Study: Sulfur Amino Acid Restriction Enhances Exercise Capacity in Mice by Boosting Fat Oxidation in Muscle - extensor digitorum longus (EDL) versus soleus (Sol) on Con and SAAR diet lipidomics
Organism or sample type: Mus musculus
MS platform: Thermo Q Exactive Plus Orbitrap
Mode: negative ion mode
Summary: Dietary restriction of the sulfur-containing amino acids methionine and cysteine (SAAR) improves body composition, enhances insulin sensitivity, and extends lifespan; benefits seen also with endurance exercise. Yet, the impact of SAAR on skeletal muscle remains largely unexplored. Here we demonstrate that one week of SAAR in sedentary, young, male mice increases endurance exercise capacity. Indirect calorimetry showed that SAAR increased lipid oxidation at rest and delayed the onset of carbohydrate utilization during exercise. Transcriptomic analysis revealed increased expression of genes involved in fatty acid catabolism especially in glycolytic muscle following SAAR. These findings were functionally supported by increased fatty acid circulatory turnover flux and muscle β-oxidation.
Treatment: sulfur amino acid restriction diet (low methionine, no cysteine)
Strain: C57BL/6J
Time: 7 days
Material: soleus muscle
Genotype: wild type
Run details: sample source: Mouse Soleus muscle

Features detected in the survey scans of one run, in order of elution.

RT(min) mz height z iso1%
12.01 595.530 1.5e5 - -
12.04 353.200 6.1e5 - -
12.04 220.147 5.2e5 - -
12.04 482.364 5.1e5 1 27
12.04 279.163 4.3e5 - -
12.04 282.807 4.1e5 - -
12.04 567.110 4.1e5 1 34
12.04 283.719 3.9e5 - -
12.04 857.518 3.8e5 1 31
12.04 567.972 3.6e5 - -
12.04 493.463 3.4e5 - -
12.04 775.619 3.4e5 - -
12.04 565.520 3.4e5 - -
12.04 563.504 3.2e5 - -
12.04 581.515 2.1e5 - -
12.04 243.123 1.8e5 - -
12.04 739.407 1.6e5 - -
12.04 621.546 1.5e5 - -
12.04 507.386 1.5e5 - -
12.04 417.212 1.1e5 - -
12.06 379.252 6.0e5 - -
12.06 389.269 5.2e5 - -
12.06 239.060 4.2e5 - -
12.06 395.244 3.8e5 - -
12.06 787.657 3.6e5 - -
12.06 321.210 3.3e5 - -
12.06 282.503 1.7e5 - -
12.06 683.476 1.5e5 - -
12.08 381.241 5.0e5 - -
12.08 309.101 4.0e5 - -
12.08 694.398 3.7e5 - -
12.08 655.421 3.0e5 - -
12.08 221.155 2.7e5 - -
12.08 967.881 1.6e5 1 97
12.08 457.368 1.6e5 - -
12.08 835.526 1.5e5 - -
12.08 223.850 1.2e5 - -
12.08 231.087 1.0e5 - -
12.11 219.855 5.5e5 - -
12.11 488.150 5.1e5 - -
